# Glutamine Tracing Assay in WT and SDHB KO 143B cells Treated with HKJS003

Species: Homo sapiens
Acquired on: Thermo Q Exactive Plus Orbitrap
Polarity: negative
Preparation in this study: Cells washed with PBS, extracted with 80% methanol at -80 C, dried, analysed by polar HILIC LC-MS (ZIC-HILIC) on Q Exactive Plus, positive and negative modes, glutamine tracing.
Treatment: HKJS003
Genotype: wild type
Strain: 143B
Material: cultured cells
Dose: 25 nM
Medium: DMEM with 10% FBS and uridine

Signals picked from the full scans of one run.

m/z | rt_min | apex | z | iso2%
93.033 | 0.30 | 5.2e5 | 1 | -
109.040 | 0.40 | 2.3e6 | - | -
120.056 | 0.40 | 1.1e6 | 1 | -
116.927 | 0.50 | 1.8e6 | - | -
106.040 | 0.52 | 1.2e7 | - | -
143.107 | 0.62 | 6.9e5 | - | -
93.033 | 0.72 | 5.2e5 | - | -
105.988 | 0.79 | 4.6e5 | - | -
106.040 | 0.84 | 1.4e7 | - | -
120.056 | 0.84 | 1.2e6 | - | -
106.040 | 0.93 | 1.1e7 | - | -
106.040 | 1.06 | 1.7e7 | 1 | 2
107.035 | 1.08 | 6.3e6 | 1 | -
83.024 | 1.08 | 4.4e6 | 1 | -
109.040 | 1.08 | 3.2e6 | - | -
145.051 | 1.08 | 2.8e6 | 1 | -
131.035 | 1.08 | 1.9e6 | - | -
91.029 | 1.08 | 1.8e6 | 1 | 3
120.056 | 1.08 | 1.5e6 | - | -
134.035 | 1.08 | 1.5e6 | - | -
130.040 | 1.08 | 1.5e6 | - | -
82.029 | 1.08 | 1.3e6 | - | -
171.067 | 1.08 | 1.3e6 | 1 | -
118.040 | 1.08 | 1.3e6 | - | -
157.051 | 1.08 | 1.3e6 | - | -
148.051 | 1.08 | 1.2e6 | - | -
92.024 | 1.08 | 1.2e6 | 1 | -
105.045 | 1.08 | 1.2e6 | 1 | 82
133.051 | 1.08 | 1.0e6 | 1 | 30
122.035 | 1.08 | 9.6e5 | - | -
136.051 | 1.08 | 9.5e5 | - | -
150.066 | 1.08 | 9.2e5 | 1 | -
159.067 | 1.08 | 8.9e5 | 1 | -
186.078 | 1.08 | 8.2e5 | 1 | -
82.040 | 1.08 | 7.9e5 | - | -
124.051 | 1.08 | 7.9e5 | - | -
90.009 | 1.08 | 7.7e5 | - | -
147.067 | 1.08 | 7.4e5 | - | -
93.008 | 1.08 | 6.7e5 | - | -
175.062 | 1.08 | 6.3e5 | - | -
114.019 | 1.08 | 6.0e5 | - | -
110.035 | 1.08 | 5.9e5 | - | -
198.078 | 1.08 | 5.7e5 | - | -
86.023 | 1.08 | 5.7e5 | - | -
173.046 | 1.08 | 5.1e5 | - | -
95.024 | 1.08 | 5.1e5 | - | -
172.062 | 1.08 | 5.1e5 | - | -
108.019 | 1.08 | 4.9e5 | - | -
189.078 | 1.08 | 4.7e5 | - | -
173.083 | 1.08 | 4.6e5 | - | -
138.066 | 1.08 | 4.6e5 | - | -
146.035 | 1.08 | 4.5e5 | - | -
149.046 | 1.08 | 4.4e5 | - | -
116.024 | 1.08 | 4.1e5 | - | -
213.089 | 1.08 | 4.0e5 | - | -
161.046 | 1.08 | 4.0e5 | - | -
108.056 | 1.08 | 3.4e5 | - | -
225.089 | 1.08 | 3.3e5 | 1 | -
134.071 | 1.08 | 3.3e5 | - | -
94.003 | 1.08 | 3.3e5 | - | -
161.082 | 1.08 | 3.3e5 | - | -
116.927 | 1.15 | 1.5e6 | - | -
80.964 | 1.25 | 8.4e5 | - | -
143.107 | 1.25 | 7.2e5 | - | -
93.033 | 1.30 | 5.1e5 | - | -
85.998 | 1.32 | 5.8e5 | - | -
120.056 | 1.37 | 1.2e6 | - | -
162.066 | 1.37 | 5.9e5 | - | -
76.003 | 1.37 | 4.2e5 | - | -
129.091 | 1.40 | 6.5e5 | 1 | -
120.056 | 1.54 | 9.9e5 | - | -
166.054 | 1.57 | 8.4e5 | - | -
93.033 | 1.66 | 5.2e5 | - | -
76.003 | 1.71 | 4.3e5 | - | -
128.034 | 1.74 | 1.3e6 | - | -
146.965 | 1.74 | 3.7e5 | - | -
773.536 | 1.88 | 4.8e5 | 1 | 27
819.520 | 1.88 | 3.5e5 | 1 | -
747.520 | 1.91 | 3.5e5 | - | -
885.551 | 1.93 | 5.5e5 | 1 | -
883.536 | 1.93 | 3.5e5 | 1 | -
265.148 | 1.95 | 1.1e6 | 1 | 4
281.249 | 1.98 | 1.5e6 | - | -
107.035 | 2.03 | 6.5e6 | 1 | -
145.051 | 2.03 | 3.3e6 | 1 | 3
131.035 | 2.03 | 2.0e6 | - | -
91.029 | 2.03 | 1.9e6 | - | -
134.035 | 2.03 | 1.5e6 | 1 | -
120.056 | 2.03 | 1.4e6 | - | -
130.040 | 2.03 | 1.4e6 | 1 | -
253.218 | 2.03 | 1.2e6 | 1 | -
136.051 | 2.03 | 1.1e6 | - | -
122.035 | 2.03 | 1.1e6 | - | -
163.062 | 2.03 | 9.5e5 | 1 | -
175.062 | 2.03 | 7.5e5 | - | -
93.008 | 2.03 | 6.3e5 | - | -
172.062 | 2.03 | 6.1e5 | - | -
144.056 | 2.03 | 5.5e5 | - | -
177.077 | 2.03 | 4.9e5 | - | -
202.073 | 2.03 | 4.9e5 | - | -
149.046 | 2.03 | 4.9e5 | - | -
146.071 | 2.03 | 4.6e5 | - | -
187.062 | 2.03 | 4.2e5 | - | -
213.089 | 2.03 | 3.9e5 | - | -
161.046 | 2.03 | 3.7e5 | - | -
210.078 | 2.03 | 3.6e5 | - | -
248.080 | 2.03 | 1.2e6 | 2 | -
241.217 | 2.03 | 5.5e5 | 1 | -
157.051 | 2.05 | 1.5e6 | 1 | -
118.040 | 2.05 | 1.3e6 | - | -
171.067 | 2.05 | 1.3e6 | 1 | -
792.542 | 2.05 | 1.1e6 | 1 | 27
227.201 | 2.05 | 1.1e6 | 1 | 2
121.051 | 2.05 | 1.0e6 | - | -
133.051 | 2.05 | 9.6e5 | - | -
186.078 | 2.05 | 9.1e5 | 1 | -
818.557 | 2.05 | 8.9e5 | 1 | -
90.009 | 2.05 | 7.0e5 | - | -
198.078 | 2.05 | 6.1e5 | - | -
189.078 | 2.05 | 5.9e5 | - | -
173.083 | 2.05 | 5.2e5 | - | -
173.046 | 2.05 | 4.6e5 | - | -
160.051 | 2.05 | 3.8e5 | - | -
150.030 | 2.05 | 3.5e5 | - | -
133.040 | 2.05 | 3.5e5 | - | -
116.024 | 2.05 | 3.4e5 | - | -
119.024 | 2.05 | 3.3e5 | - | -
374.245 | 2.05 | 2.1e6 | 1 | 3
820.573 | 2.07 | 1.5e6 | 1 | 23
846.589 | 2.07 | 1.0e6 | 1 | 28
236.096 | 2.07 | 5.0e5 | 1 | 12
806.593 | 2.07 | 3.5e5 | 1 | -
804.578 | 2.07 | 3.4e5 | 1 | -
108.056 | 2.15 | 3.8e5 | - | -
157.123 | 2.22 | 4.3e6 | - | -
99.019 | 2.22 | 8.2e5 | - | -
82.040 | 2.22 | 8.1e5 | - | -
98.024 | 2.22 | 6.9e5 | - | -
81.045 | 2.22 | 6.6e5 | - | -
95.024 | 2.22 | 6.5e5 | - | -
76.003 | 2.22 | 6.4e5 | - | -
108.019 | 2.22 | 5.2e5 | - | -
94.003 | 2.22 | 4.2e5 | - | -
763.563 | 2.22 | 3.8e5 | 1 | -
117.019 | 2.22 | 3.5e5 | - | -
135.030 | 2.22 | 3.4e5 | - | -
192.048 | 2.27 | 1.6e7 | 1 | 5
333.092 | 2.27 | 1.1e7 | 1 | 5
289.102 | 2.27 | 3.2e6 | 1 | 4
582.342 | 2.27 | 3.8e5 | 1 | -
556.326 | 2.31 | 5.2e5 | 1 | 16
106.040 | 2.34 | 1.1e7 | - | -
129.091 | 2.41 | 7.9e5 | - | -
129.055 | 2.48 | 1.4e7 | 1 | 1
285.126 | 2.48 | 4.4e5 | 1 | -
202.108 | 2.51 | 1.1e6 | - | -
236.093 | 2.51 | 9.6e5 | 1 | -
166.054 | 2.58 | 1.0e6 | - | -
106.040 | 2.61 | 1.1e7 | - | -
128.034 | 2.61 | 1.3e6 | - | -
93.033 | 2.61 | 5.3e5 | - | -
128.034 | 2.78 | 1.2e6 | - | -
89.023 | 2.78 | 4.5e5 | - | -
166.054 | 2.80 | 9.9e5 | - | -
146.965 | 2.85 | 3.6e5 | - | -
106.040 | 2.87 | 1.2e7 | - | -
107.035 | 3.09 | 3.8e6 | - | -
75.007 | 3.14 | 2.4e6 | - | -
93.033 | 3.17 | 5.0e5 | 1 | -
75.007 | 3.21 | 3.3e6 | 1 | -
136.051 | 3.21 | 4.5e5 | - | -
135.011 | 3.24 | 5.1e5 | - | -
134.046 | 3.26 | 6.1e5 | - | -
121.028 | 3.26 | 4.7e5 | 1 | -
190.054 | 3.29 | 9.1e5 | - | -
353.049 | 3.34 | 1.4e6 | 1 | 4
93.033 | 3.36 | 5.0e5 | - | -
106.040 | 3.46 | 6.9e6 | - | -
128.034 | 3.46 | 1.2e6 | - | -
166.054 | 3.46 | 1.1e6 | - | -
116.927 | 3.46 | 7.6e5 | - | -
93.033 | 3.46 | 5.2e5 | - | -
83.024 | 3.48 | 1.7e6 | - | -
93.033 | 3.55 | 5.5e5 | - | -
183.066 | 3.63 | 8.5e5 | - | -
128.034 | 3.68 | 1.2e6 | - | -
106.040 | 3.85 | 6.5e6 | - | -
168.066 | 3.87 | 7.7e5 | 1 | -
106.040 | 4.02 | 7.5e6 | - | -
91.029 | 4.04 | 9.1e5 | - | -
136.051 | 4.04 | 5.1e5 | - | -
111.019 | 4.09 | 2.9e6 | 1 | -
91.029 | 4.16 | 8.3e5 | - | -
106.040 | 4.26 | 8.9e6 | - | -
166.054 | 4.28 | 1.0e6 | - | -
128.034 | 4.31 | 1.2e6 | - | -
87.007 | 4.31 | 1.2e6 | - | -
220.101 | 4.34 | 1.1e6 | 1 | 5
106.040 | 4.43 | 3.4e7 | 1 | 2
107.035 | 4.43 | 1.4e7 | 1 | -
